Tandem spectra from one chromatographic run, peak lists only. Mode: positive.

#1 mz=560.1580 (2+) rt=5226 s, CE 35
203.0548 ... 5
323.1365 ... 10
357.0433 ... 9
391.0405 ... 14
425.1451 ... 19
433.8143 ... 6
458.0453 ... 5
492.0834 ... 26
526.2099 ... 100
781.1129 ... 7

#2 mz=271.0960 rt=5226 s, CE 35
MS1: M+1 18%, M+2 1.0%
203.0188 ... 49
203.9923 ... 100

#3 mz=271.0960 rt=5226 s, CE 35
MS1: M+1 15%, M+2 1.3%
203.0062 ... 100
250.5528 ... 2

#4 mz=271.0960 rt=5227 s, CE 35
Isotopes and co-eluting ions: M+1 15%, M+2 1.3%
203.0352 ... 52
203.9805 ... 100

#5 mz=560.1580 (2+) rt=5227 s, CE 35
202.9947 ... 4
323.1525 ... 9
331.5024 ... 4
357.0619 ... 9
391.0629 ... 17
425.0802 ... 19
458.1690 ... 4
492.1530 ... 27
526.1176 ... 100
781.0776 ... 8

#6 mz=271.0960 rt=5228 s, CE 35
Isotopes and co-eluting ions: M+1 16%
203.0084 ... 100
250.4667 ... 2

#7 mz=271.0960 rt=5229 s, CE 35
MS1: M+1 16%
203.0000 ... 49
204.0152 ... 100

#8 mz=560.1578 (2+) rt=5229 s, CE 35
203.0961 ... 5
323.1955 ... 11
357.0846 ... 11
391.0775 ... 22
399.5473 ... 5
424.9525 ... 23
492.0823 ... 27
526.0260 ... 100
526.6794 ... 11
781.1352 ... 9

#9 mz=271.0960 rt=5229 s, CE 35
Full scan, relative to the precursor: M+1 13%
202.9942 ... 100
250.5229 ... 2

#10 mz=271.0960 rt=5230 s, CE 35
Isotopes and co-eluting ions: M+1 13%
203.0020 ... 46
204.0107 ... 100

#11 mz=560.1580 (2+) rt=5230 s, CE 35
203.0394 ... 4
323.0903 ... 7
356.9839 ... 9
390.9954 ... 17
399.8668 ... 6
425.0419 ... 21
458.0626 ... 4
492.1470 ... 24
526.1537 ... 100
781.0974 ... 9

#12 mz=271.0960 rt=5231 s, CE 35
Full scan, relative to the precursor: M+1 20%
203.0221 ... 100

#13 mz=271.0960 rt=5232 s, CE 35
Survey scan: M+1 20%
202.9969 ... 44
204.0272 ... 100

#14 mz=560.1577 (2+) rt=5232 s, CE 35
203.0471 ... 4
323.1057 ... 8
357.0346 ... 11
391.0581 ... 15
425.1951 ... 19
433.6071 ... 4
458.1366 ... 4
492.1650 ... 27
526.1245 ... 100
781.1700 ... 6

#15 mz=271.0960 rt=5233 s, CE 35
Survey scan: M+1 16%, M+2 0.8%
203.0179 ... 100

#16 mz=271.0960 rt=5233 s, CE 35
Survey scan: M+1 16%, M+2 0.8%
203.0265 ... 46
204.0125 ... 100

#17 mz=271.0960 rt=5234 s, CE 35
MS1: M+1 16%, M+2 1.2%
203.0110 ... 100

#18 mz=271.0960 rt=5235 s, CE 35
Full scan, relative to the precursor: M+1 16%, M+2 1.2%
203.0251 ... 49
204.0201 ... 100

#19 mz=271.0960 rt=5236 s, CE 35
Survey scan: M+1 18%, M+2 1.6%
203.0332 ... 100

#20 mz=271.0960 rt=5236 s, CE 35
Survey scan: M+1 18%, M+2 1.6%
203.0005 ... 45
204.0378 ... 100

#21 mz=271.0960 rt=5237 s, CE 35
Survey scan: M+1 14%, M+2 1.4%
203.0172 ... 100

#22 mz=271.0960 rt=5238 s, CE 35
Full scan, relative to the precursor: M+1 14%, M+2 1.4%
203.0051 ... 44
204.0222 ... 100
251.1392 ... 3

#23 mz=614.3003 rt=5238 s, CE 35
478.7437 ... 79
479.3695 ... 53
510.8773 ... 21
554.6550 ... 24
567.4839 ... 20
578.4168 ... 23
581.1760 ... 22
595.4705 ... 100
596.5452 ... 90
597.6013 ... 24

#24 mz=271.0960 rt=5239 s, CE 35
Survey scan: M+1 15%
203.0367 ... 100

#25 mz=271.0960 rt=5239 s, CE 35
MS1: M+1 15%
203.0228 ... 51
204.0026 ... 100

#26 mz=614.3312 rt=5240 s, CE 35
478.0100 ... 34
478.6746 ... 22
479.3571 ... 35
567.5334 ... 46
569.5306 ... 20
578.3849 ... 22
581.4662 ... 20
595.4111 ... 100
596.4623 ... 82
597.3279 ... 24

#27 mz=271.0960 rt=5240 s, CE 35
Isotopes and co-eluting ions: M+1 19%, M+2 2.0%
203.0252 ... 100

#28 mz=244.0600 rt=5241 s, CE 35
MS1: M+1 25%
131.0415 ... 76
145.0455 ... 73
173.0866 ... 62
174.2084 ... 49
184.0994 ... 50
201.1202 ... 77
202.1040 ... 69
203.0268 ... 82
226.1319 ... 97
229.0535 ... 100

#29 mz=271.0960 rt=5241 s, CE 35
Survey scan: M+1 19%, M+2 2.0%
203.0428 ... 50
204.0322 ... 100

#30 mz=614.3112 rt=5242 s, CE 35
424.0710 ... 19
513.2803 ... 28
521.6763 ... 30
525.3557 ... 24
568.3282 ... 23
578.8398 ... 35
581.7114 ... 37
595.4450 ... 96
596.3801 ... 100
597.5805 ... 18

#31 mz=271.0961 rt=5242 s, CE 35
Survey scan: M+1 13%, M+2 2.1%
202.9830 ... 100

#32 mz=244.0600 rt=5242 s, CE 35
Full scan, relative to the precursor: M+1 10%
79.0532 ... 14
91.0089 ... 18
130.0391 ... 16
161.1768 ... 21
173.1500 ... 17
200.0261 ... 17
201.1436 ... 13
216.1672 ... 33
226.0114 ... 100
229.1627 ... 27

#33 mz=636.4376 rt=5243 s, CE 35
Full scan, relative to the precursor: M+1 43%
221.1315 ... 16
225.1029 ... 15
285.2948 ... 21
296.9980 ... 14
490.4655 ... 25
538.5416 ... 15
582.4751 ... 15
600.4379 ... 100
617.7071 ... 44
618.5212 ... 71

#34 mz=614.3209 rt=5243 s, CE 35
399.1895 ... 16
478.4882 ... 19
479.2589 ... 16
483.5338 ... 16
525.3148 ... 20
555.5397 ... 16
568.6992 ... 17
595.4485 ... 100
596.4998 ... 67
604.7050 ... 16

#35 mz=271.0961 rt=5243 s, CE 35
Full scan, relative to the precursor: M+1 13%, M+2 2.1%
203.0320 ... 51
203.9940 ... 100

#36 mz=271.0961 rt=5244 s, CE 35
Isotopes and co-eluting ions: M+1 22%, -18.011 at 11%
202.9942 ... 100

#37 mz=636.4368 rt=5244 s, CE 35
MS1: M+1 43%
225.2184 ... 13
285.3028 ... 12
490.4023 ... 12
508.3039 ... 14
520.0716 ... 12
582.5463 ... 20
591.5375 ... 11
600.3947 ... 100
617.4938 ... 45
618.5259 ... 54

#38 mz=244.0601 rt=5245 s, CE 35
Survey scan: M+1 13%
130.9830 ... 20
144.9379 ... 23
160.0276 ... 19
161.0052 ... 23
187.2135 ... 19
203.1536 ... 44
216.0072 ... 63
226.0209 ... 100
228.1334 ... 18
229.2380 ... 47

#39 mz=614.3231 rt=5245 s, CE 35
365.2234 ... 12
469.4936 ... 11
533.8223 ... 9
553.5385 ... 12
555.4163 ... 20
565.3818 ... 12
578.6257 ... 16
595.4758 ... 100
596.4481 ... 60
597.5126 ... 21

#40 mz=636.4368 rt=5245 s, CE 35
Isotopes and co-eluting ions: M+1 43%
233.1395 ... 20
287.3119 ... 23
490.4771 ... 25
491.4688 ... 19
508.3522 ... 18
549.5368 ... 17
600.3144 ... 100
601.3268 ... 50
618.4639 ... 60
619.5013 ... 52

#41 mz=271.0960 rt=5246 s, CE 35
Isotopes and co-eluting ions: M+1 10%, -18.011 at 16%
203.0297 ... 100

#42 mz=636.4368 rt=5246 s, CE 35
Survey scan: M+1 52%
221.2388 ... 12
225.1564 ... 30
233.1716 ... 19
299.3389 ... 12
490.3467 ... 23
538.2676 ... 14
582.5706 ... 23
600.4246 ... 100
617.4452 ... 34
618.3637 ... 61

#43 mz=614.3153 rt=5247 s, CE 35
478.6825 ... 26
519.3293 ... 18
539.5407 ... 26
553.9547 ... 20
568.2487 ... 17
578.2962 ... 16
579.4186 ... 20
595.5117 ... 100
596.5419 ... 54
597.3539 ... 19

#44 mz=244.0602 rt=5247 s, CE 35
142.9482 ... 10
144.9628 ... 13
173.0202 ... 31
182.1013 ... 11
201.0911 ... 10
202.2517 ... 19
203.0593 ... 17
214.0757 ... 19
226.1031 ... 100
229.1099 ... 32

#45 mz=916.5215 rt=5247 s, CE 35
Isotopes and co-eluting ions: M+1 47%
619.6653 ... 15
661.5109 ... 16
747.5836 ... 16
783.5276 ... 22
786.2482 ... 32
871.8857 ... 23
879.8234 ... 22
897.7117 ... 100
898.5453 ... 52
899.3166 ... 20

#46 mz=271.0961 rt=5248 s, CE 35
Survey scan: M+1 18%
203.0691 ... 100

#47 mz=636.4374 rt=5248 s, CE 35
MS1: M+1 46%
225.1843 ... 14
233.1999 ... 15
287.1373 ... 12
432.3560 ... 15
508.5733 ... 12
549.3922 ... 15
582.3383 ... 27
600.3646 ... 100
617.6100 ... 45
618.3952 ... 52

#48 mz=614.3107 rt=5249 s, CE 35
405.3970 ... 10
429.2789 ... 15
479.3366 ... 12
549.6995 ... 12
577.4517 ... 20
579.3729 ... 13
584.7162 ... 11
595.0142 ... 15
595.6171 ... 100
596.5346 ... 62

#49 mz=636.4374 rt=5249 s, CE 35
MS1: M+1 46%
221.1643 ... 15
233.2396 ... 14
273.3398 ... 11
286.1212 ... 11
490.4637 ... 13
508.5982 ... 14
600.3871 ... 100
601.3063 ... 73
618.4109 ... 56
619.4788 ... 69

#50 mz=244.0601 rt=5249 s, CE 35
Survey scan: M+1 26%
147.9843 ... 10
160.1672 ... 11
161.1794 ... 10
183.2079 ... 11
202.0530 ... 19
214.1798 ... 16
216.1829 ... 66
226.1882 ... 100
227.9317 ... 13
229.1821 ... 18

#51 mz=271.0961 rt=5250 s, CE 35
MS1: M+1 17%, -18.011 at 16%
203.0076 ... 100

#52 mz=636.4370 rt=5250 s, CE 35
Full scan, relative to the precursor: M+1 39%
221.2070 ... 20
225.1551 ... 26
233.2813 ... 17
490.2892 ... 24
508.4981 ... 30
582.4480 ... 36
599.8414 ... 26
600.5063 ... 100
617.5945 ... 67
618.3992 ... 90

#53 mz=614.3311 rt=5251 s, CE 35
311.2031 ... 20
539.6697 ... 16
560.0688 ... 16
567.8043 ... 30
572.7026 ... 15
581.1608 ... 22
582.4709 ... 18
595.4431 ... 100
596.3194 ... 96
597.3372 ... 43

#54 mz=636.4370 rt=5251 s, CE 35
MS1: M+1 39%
209.1538 ... 20
225.1328 ... 15
233.2274 ... 14
286.2432 ... 18
491.4395 ... 13
582.4955 ... 23
600.3446 ... 100
601.4360 ... 62
618.3380 ... 57
619.4081 ... 61

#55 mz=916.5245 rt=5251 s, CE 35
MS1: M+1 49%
563.1398 ... 44
690.3618 ... 42
753.5553 ... 46
782.8048 ... 40
801.6140 ... 45
855.6954 ... 75
869.7615 ... 47
880.8112 ... 65
897.6667 ... 87
898.6904 ... 100

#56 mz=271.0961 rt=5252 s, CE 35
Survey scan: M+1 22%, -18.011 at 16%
202.9795 ... 100

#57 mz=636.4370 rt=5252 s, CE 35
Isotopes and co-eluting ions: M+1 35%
225.2531 ... 17
285.2701 ... 15
333.8849 ... 21
493.2373 ... 18
508.3333 ... 16
582.3303 ... 32
599.8015 ... 37
600.5864 ... 100
617.6573 ... 68
618.4872 ... 74

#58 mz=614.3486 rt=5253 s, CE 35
382.9493 ... 15
441.2950 ... 15
521.5698 ... 19
540.4430 ... 17
567.2780 ... 15
578.5661 ... 14
595.6472 ... 100
596.5128 ... 39
597.3487 ... 15
604.4662 ... 18

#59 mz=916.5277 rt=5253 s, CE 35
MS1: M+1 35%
559.3519 ... 32
641.6321 ... 18
750.7332 ... 20
801.6904 ... 27
826.7795 ... 33
832.1163 ... 22
871.7333 ... 41
880.0874 ... 24
897.8333 ... 100
898.5275 ... 28

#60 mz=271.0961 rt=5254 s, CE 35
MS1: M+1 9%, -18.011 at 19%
203.0083 ... 100

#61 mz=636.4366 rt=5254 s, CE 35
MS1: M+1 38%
225.1398 ... 23
285.1582 ... 19
286.2700 ... 17
432.3190 ... 15
582.6434 ... 25
599.6617 ... 19
600.5184 ... 100
617.6982 ... 51
618.4063 ... 83
619.2328 ... 17

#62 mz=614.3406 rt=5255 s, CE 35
307.2434 ... 13
317.1034 ... 15
445.2287 ... 18
553.4999 ... 17
567.3058 ... 26
577.6058 ... 14
585.3665 ... 23
595.5914 ... 100
596.3840 ... 58
597.3531 ... 22

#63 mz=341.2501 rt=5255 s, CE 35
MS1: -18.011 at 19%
121.1245 ... 4
135.1461 ... 5
157.0301 ... 3
173.0840 ... 3
186.9981 ... 3
295.1833 ... 2
299.2097 ... 4
305.3208 ... 5
313.2814 ... 2
323.2902 ... 100

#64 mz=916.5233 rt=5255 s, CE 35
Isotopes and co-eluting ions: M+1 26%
620.3276 ... 44
715.7697 ... 51
720.4111 ... 43
830.4764 ... 51
831.6724 ... 50
879.4832 ... 59
884.7350 ... 60
886.7831 ... 44
897.9675 ... 65
898.7032 ... 100

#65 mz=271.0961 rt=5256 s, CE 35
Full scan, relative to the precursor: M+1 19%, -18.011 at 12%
203.0437 ... 100

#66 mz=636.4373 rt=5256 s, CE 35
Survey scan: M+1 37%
287.2752 ... 23
494.1141 ... 20
564.5306 ... 33
582.6832 ... 24
590.5747 ... 21
599.5565 ... 26
600.4660 ... 95
617.4517 ... 51
618.3651 ... 100
619.3395 ... 23

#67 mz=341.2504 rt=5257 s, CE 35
135.0952 ... 4
149.0872 ... 2
173.0750 ... 3
187.0213 ... 3
247.2909 ... 7
259.2114 ... 2
299.2016 ... 5
305.2150 ... 4
313.3539 ... 2
323.2469 ... 100

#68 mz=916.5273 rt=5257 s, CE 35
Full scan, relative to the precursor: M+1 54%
550.5928 ... 24
557.1526 ... 26
717.6677 ... 24
731.6241 ... 29
755.6391 ... 40
801.5766 ... 25
869.6430 ... 30
872.2034 ... 35
897.6520 ... 100
898.6140 ... 26

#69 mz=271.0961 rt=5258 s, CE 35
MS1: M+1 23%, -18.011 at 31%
202.9845 ... 100

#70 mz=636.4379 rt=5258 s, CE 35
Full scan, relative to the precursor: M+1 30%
221.2794 ... 18
233.2143 ... 22
288.7097 ... 18
322.2903 ... 22
450.0553 ... 21
582.5616 ... 18
599.8720 ... 22
600.4727 ... 86
617.6639 ... 100
618.5839 ... 96

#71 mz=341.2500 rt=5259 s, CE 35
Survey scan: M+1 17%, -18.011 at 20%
121.0144 ... 4
135.1221 ... 4
149.0784 ... 2
173.0424 ... 3
247.2643 ... 7
259.0549 ... 2
295.3185 ... 3
299.2866 ... 3
305.2339 ... 5
323.2810 ... 100

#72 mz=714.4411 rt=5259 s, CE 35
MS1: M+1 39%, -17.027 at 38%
555.2293 ... 19
589.4147 ... 17
643.0002 ... 15
653.5733 ... 25
682.6644 ... 16
685.6369 ... 19
696.1458 ... 100
697.0185 ... 59
697.7214 ... 20
698.5665 ... 14

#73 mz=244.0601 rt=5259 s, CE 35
107.0260 ... 20
130.0390 ... 26
159.1404 ... 22
186.9898 ... 28
187.9620 ... 23
197.9951 ... 38
201.2029 ... 48
202.9156 ... 35
226.2117 ... 100
227.1487 ... 35

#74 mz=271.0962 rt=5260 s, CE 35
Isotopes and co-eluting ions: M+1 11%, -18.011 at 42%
203.0635 ... 100

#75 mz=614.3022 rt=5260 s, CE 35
453.0807 ... 11
525.4670 ... 12
538.9058 ... 10
553.1259 ... 27
554.3877 ... 16
567.6315 ... 12
568.7134 ... 10
570.4622 ... 14
595.5092 ... 100
596.4573 ... 88

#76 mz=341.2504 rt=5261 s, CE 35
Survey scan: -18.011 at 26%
121.0572 ... 4
135.0238 ... 5
149.0559 ... 3
173.0016 ... 3
183.1401 ... 2
247.2631 ... 7
299.2406 ... 4
305.2833 ... 5
313.3602 ... 2
323.2703 ... 100

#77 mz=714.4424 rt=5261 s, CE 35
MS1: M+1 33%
303.1925 ... 19
348.6921 ... 21
508.1369 ... 19
517.4261 ... 19
643.4269 ... 17
668.5739 ... 25
679.2007 ... 21
695.4191 ... 90
696.3292 ... 100
697.2501 ... 34

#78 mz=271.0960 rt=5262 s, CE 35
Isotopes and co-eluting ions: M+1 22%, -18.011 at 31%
202.9937 ... 100

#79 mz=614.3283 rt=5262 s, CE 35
331.1620 ... 15
405.3167 ... 13
441.3948 ... 17
471.3243 ... 25
497.1194 ... 15
553.4595 ... 20
579.3285 ... 16
595.5463 ... 100
596.5522 ... 48
597.4398 ... 25

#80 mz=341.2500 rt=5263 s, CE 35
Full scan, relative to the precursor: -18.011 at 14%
121.0104 ... 4
135.1279 ... 4
149.0928 ... 3
173.0658 ... 2
245.1937 ... 2
247.2574 ... 9
299.1895 ... 3
305.2472 ... 5
313.3790 ... 3
323.2353 ... 100

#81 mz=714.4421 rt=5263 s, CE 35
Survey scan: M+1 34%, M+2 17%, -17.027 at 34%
225.2595 ... 19
353.2197 ... 21
389.2370 ... 26
462.5363 ... 22
529.5004 ... 35
542.5958 ... 20
562.2891 ... 39
695.6103 ... 100
696.4550 ... 34
697.5184 ... 66

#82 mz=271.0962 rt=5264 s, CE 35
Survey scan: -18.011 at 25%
203.0156 ... 100

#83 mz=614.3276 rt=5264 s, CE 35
463.3283 ... 10
467.4432 ... 10
538.5085 ... 11
539.4819 ... 17
567.7874 ... 19
579.5897 ... 13
581.4246 ... 12
595.4925 ... 100
596.4555 ... 21
597.3050 ... 15

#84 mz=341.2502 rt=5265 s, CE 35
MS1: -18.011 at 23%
121.0673 ... 4
135.1312 ... 4
149.1482 ... 3
157.0582 ... 2
169.0270 ... 2
173.0218 ... 3
259.3065 ... 2
299.2818 ... 3
305.3386 ... 5
323.3168 ... 100

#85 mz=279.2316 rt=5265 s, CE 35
95.0497 ... 29
122.9948 ... 22
151.0786 ... 23
195.1451 ... 25
209.1780 ... 29
221.0994 ... 22
223.1453 ... 25
235.0324 ... 21
243.2488 ... 74
261.2464 ... 100

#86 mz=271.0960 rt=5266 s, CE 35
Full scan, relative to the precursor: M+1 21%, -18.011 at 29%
203.0285 ... 100

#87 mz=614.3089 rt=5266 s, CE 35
537.4791 ... 14
553.6093 ... 15
554.7333 ... 20
567.6398 ... 24
577.6054 ... 14
581.5175 ... 14
582.2640 ... 17
583.3415 ... 14
595.3909 ... 100
596.4821 ... 90

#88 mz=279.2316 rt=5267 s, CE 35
95.0726 ... 34
123.0647 ... 27
137.0443 ... 24
173.1387 ... 22
195.1683 ... 21
209.1447 ... 31
223.0851 ... 32
235.0096 ... 21
243.1761 ... 77
261.2030 ... 100

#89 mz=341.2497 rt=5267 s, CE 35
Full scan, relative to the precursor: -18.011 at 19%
121.1021 ... 3
135.0533 ... 4
149.0831 ... 2
173.0450 ... 2
243.2094 ... 2
247.2923 ... 8
295.2479 ... 2
299.2473 ... 4
305.3321 ... 3
323.3425 ... 100

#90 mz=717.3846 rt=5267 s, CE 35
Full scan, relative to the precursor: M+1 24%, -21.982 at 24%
249.3101 ... 2
467.3120 ... 20
491.3940 ... 100
555.5307 ... 3
681.5196 ... 3
698.4849 ... 3
699.5602 ... 4

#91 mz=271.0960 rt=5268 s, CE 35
203.0805 ... 100

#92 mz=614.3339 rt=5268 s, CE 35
335.2781 ... 20
481.5019 ... 24
537.5385 ... 18
539.3724 ... 20
565.2640 ... 19
582.5086 ... 18
595.4312 ... 100
596.3291 ... 80
597.2435 ... 23
604.6268 ... 26

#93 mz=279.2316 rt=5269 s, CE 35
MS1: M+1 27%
95.1128 ... 35
123.0277 ... 24
137.1218 ... 27
173.1163 ... 25
177.1155 ... 19
195.1325 ... 32
209.1608 ... 35
223.1379 ... 35
243.2141 ... 70
261.2024 ... 100

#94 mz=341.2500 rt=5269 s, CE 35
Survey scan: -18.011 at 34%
121.0596 ... 5
135.0684 ... 4
173.1296 ... 3
245.2585 ... 2
247.2952 ... 8
259.2473 ... 2
295.2730 ... 3
299.2271 ... 4
305.3784 ... 4
323.2555 ... 100

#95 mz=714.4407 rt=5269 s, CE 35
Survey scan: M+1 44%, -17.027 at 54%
399.8727 ... 26
408.4528 ... 34
461.3482 ... 23
517.4790 ... 26
587.5821 ... 23
641.5366 ... 26
668.6308 ... 33
695.6155 ... 100
696.5632 ... 65
697.4550 ... 46

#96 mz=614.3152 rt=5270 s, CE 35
363.1016 ... 10
410.1632 ... 11
429.3388 ... 10
539.3228 ... 10
541.6955 ... 17
553.3537 ... 16
567.4846 ... 19
577.5241 ... 13
595.4106 ... 100
596.3984 ... 70

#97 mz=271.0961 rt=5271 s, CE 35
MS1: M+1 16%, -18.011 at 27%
203.0073 ... 100
253.3058 ... 2

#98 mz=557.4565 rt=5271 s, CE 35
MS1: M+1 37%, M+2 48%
279.3068 ... 7
391.4525 ... 7
409.3713 ... 15
415.3421 ... 15
447.4286 ... 8
473.4771 ... 9
487.3546 ... 12
503.6838 ... 15
521.6047 ... 67
539.4577 ... 100

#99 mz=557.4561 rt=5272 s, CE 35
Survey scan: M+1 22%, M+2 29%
405.4230 ... 7
409.4069 ... 13
415.3236 ... 14
423.4114 ... 7
451.4781 ... 6
473.4968 ... 6
487.5154 ... 10
503.5134 ... 10
521.4764 ... 61
539.4835 ... 100

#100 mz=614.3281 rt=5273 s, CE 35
441.4188 ... 11
467.3577 ... 11
480.6680 ... 9
514.3472 ... 10
521.5598 ... 13
567.5250 ... 14
569.4003 ... 10
595.4560 ... 100
596.5015 ... 43
597.4919 ... 19

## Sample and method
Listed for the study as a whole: Petroselinum crispum, blank sample
MS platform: LTQ-FT (Thermo Fisher Scientific)
Sample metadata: tissue: shoot; treatment: cultivation shelf grown; cultivar: Paramount; organism: Petroselinum crispum
Data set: LC-MS analysis of parsley
Accession: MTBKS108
